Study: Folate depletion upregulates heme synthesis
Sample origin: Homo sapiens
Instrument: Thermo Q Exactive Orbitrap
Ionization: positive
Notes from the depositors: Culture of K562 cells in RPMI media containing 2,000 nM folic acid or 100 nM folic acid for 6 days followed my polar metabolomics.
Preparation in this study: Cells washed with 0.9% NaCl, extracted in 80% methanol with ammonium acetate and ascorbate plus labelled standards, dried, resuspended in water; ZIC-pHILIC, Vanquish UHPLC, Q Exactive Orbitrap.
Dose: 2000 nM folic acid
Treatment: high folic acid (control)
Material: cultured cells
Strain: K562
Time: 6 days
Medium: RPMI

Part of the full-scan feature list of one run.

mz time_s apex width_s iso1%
408.151 123 7.5e5 13 -
327.082 123 7.0e5 26 -
352.160 123 6.8e5 13 -
346.113 123 6.6e5 19 -
324.071 123 6.2e5 13 -
378.140 123 5.7e5 13 -
432.311 123 5.4e5 9 -
385.088 123 5.2e5 9 -
359.108 123 5.2e5 9 -
371.109 123 5.1e5 26 -
240.087 123 5.1e5 15 -
128.071 123 5.0e5 9 -
268.103 123 4.8e5 11 -
401.156 123 4.8e5 15 -
407.166 123 4.3e5 13 -
403.135 123 4.1e5 17 -
271.093 125 1.2e6 66 -
339.140 125 1.2e6 9 -
258.061 125 1.1e6 79 -
330.082 125 9.6e5 28 -
284.077 125 9.5e5 30 -
394.135 125 9.1e5 15 -
436.145 125 7.6e5 13 -
194.045 125 7.5e5 11 -
329.098 125 5.8e5 26 -
211.108 125 5.6e5 15 -
290.123 125 4.9e5 9 -
312.108 125 4.7e5 17 -
308.134 125 4.4e5 9 -
339.082 125 4.1e5 13 -
74.099 125 4.0e5 13 -
308.170 125 3.1e5 6 -
294.082 127 1.5e6 11 -
318.118 127 1.5e6 15 -
197.009 127 1.3e6 9 -
213.040 127 1.2e6 15 -
154.050 127 9.9e5 19 -
194.118 127 9.6e5 11 -
141.018 127 8.8e5 11 -
253.082 127 8.2e5 21 -
169.013 127 6.7e5 15 -
173.045 127 5.5e5 13 -
245.066 127 5.1e5 11 -
164.034 127 4.6e5 9 -
202.108 127 4.2e5 9 -
280.045 127 4.0e5 9 -
334.150 129 1.2e6 11 -
216.050 129 1.1e6 15 -
151.050 129 1.1e6 15 -
153.018 129 1.1e6 9 -
88.039 129 8.5e5 11 -
233.078 129 6.8e5 11 -
185.045 129 5.8e5 9 -
235.071 129 5.2e5 11 -
243.134 129 4.5e5 9 -
217.071 129 4.4e5 11 -
313.055 129 3.4e5 9 -
282.061 129 3.3e5 19 -
272.161 131 1.6e6 9 -
325.103 131 1.4e6 15 -
175.072 131 1.3e6 9 -
263.124 131 1.2e6 11 -
113.108 131 1.1e6 21 -
333.166 131 8.4e5 11 -
269.113 131 8.3e5 15 -
273.061 131 8.3e5 13 -
132.066 131 8.0e5 13 -
275.088 131 7.4e5 17 -
287.124 131 7.3e5 15 -
374.145 131 7.3e5 9 -
180.029 131 7.2e5 15 -
286.056 131 7.1e5 19 -
293.077 131 6.8e5 13 -
146.045 131 6.3e5 21 -
231.050 131 5.7e5 9 -
430.098 131 4.2e5 13 -
182.082 133 1.5e6 9 -
318.082 133 1.3e6 26 -
362.072 133 1.2e6 9 -
407.130 133 1.2e6 9 -
265.140 133 1.2e6 11 -
276.108 133 1.1e6 21 -
291.071 133 1.1e6 11 -
334.113 133 1.1e6 30 -
257.077 133 1.1e6 17 -
287.088 133 1.1e6 17 -
301.103 133 1.1e6 26 -
180.102 133 1.1e6 9 -
363.140 133 1.0e6 13 -
197.056 133 9.0e5 30 -
255.098 133 8.5e5 24 -
197.045 133 8.4e5 13 -
315.119 133 8.2e5 15 -
313.103 133 8.2e5 26 -
241.119 133 7.5e5 13 -
327.119 133 7.4e5 13 -
311.088 133 7.4e5 30 -
199.024 133 7.0e5 9 -
251.066 133 6.8e5 17 -
265.082 133 6.2e5 19 -
297.061 133 6.0e5 9 -
299.087 133 5.8e5 28 -
218.103 133 5.8e5 17 -
285.061 133 5.3e5 21 -
281.077 133 5.2e5 41 -
304.066 133 5.1e5 11 -
291.119 133 4.6e5 9 -
328.066 133 3.2e5 15 -
148.097 135 1.5e6 11 -
333.129 135 1.5e6 19 -
352.088 135 1.3e6 11 -
259.093 135 1.3e6 19 -
213.051 135 1.3e6 9 -
256.045 135 1.2e6 11 -
227.103 135 1.1e6 15 -
343.113 135 1.1e6 21 -
353.117 135 9.8e5 9 -
378.103 135 9.5e5 21 -
285.108 135 9.2e5 30 -
178.071 135 9.1e5 26 -
126.055 135 9.0e5 13 -
295.093 135 9.0e5 30 -
380.119 135 8.9e5 11 -
345.129 135 8.8e5 9 -
289.056 135 8.7e5 9 -
168.066 135 8.3e5 39 -
165.066 135 8.0e5 9 -
310.092 135 7.6e5 13 -
335.061 135 7.5e5 9 -
317.098 135 7.3e5 17 -
423.161 135 7.2e5 26 -
158.081 135 7.0e5 17 -
355.114 135 6.9e5 13 -
297.108 135 6.6e5 26 -
317.050 135 6.3e5 9 -
267.098 135 6.1e5 41 -
374.108 135 6.0e5 9 -
230.102 135 5.9e5 30 -
306.082 135 5.8e5 13 -
123.055 135 5.7e5 9 -
323.124 135 5.7e5 9 -
359.108 135 5.0e5 13 -
268.045 135 4.8e5 19 -
268.082 135 4.7e5 9 -
308.087 135 4.7e5 7 -
349.124 135 4.7e5 9 -
247.093 135 4.6e5 24 -
215.056 135 4.6e5 15 -
140.034 135 4.4e5 11 -
138.055 135 4.4e5 13 -
254.077 135 4.4e5 9 -
792.589 135 3.4e5 11 -
299.124 135 3.3e5 13 -
115.039 138 1.4e6 11 -
217.082 138 1.1e6 13 -
171.040 138 9.8e5 9 -
269.077 138 8.7e5 21 -
322.077 138 7.3e5 24 -
333.093 138 6.6e5 11 -
324.108 138 6.0e5 9 -
391.135 138 5.8e5 28 -
157.050 138 5.5e5 11 -
387.103 138 5.3e5 24 -
127.039 138 5.2e5 15 -
210.040 138 4.8e5 30 -
240.098 138 4.6e5 21 -
702.541 138 3.3e5 17 -
83.013 140 1.3e6 15 -
195.040 140 7.9e5 15 -
183.040 140 7.2e5 21 -
302.124 140 4.6e5 21 -
212.092 142 1.1e6 17 -
174.076 142 1.1e6 45 -
378.140 142 6.5e5 17 -
240.181 142 5.7e5 13 -
211.181 142 3.5e5 21 -
390.104 144 9.6e5 24 -
244.118 144 7.2e5 17 -
446.166 144 6.6e5 11 -
145.050 144 6.5e5 11 -
170.081 144 4.1e5 19 -
198.088 144 3.7e5 13 -
208.061 146 1.6e6 17 -
225.040 146 1.1e6 26 -
114.092 146 1.0e6 15 -
121.076 146 1.0e6 11 -
195.077 146 1.0e6 21 -
153.066 146 7.9e5 15 -
240.087 146 6.8e5 34 -
214.035 146 5.8e5 19 -
222.088 146 5.4e5 17 -
348.129 146 4.9e5 15 -
312.119 146 4.3e5 21 -
270.109 146 4.1e5 17 -
221.053 146 3.9e5 9 -
284.096 146 3.9e5 15 -
152.034 146 3.8e5 47 -
252.098 146 3.3e5 21 -
96.044 146 2.9e5 9 -
117.063 148 1.4e6 13 -
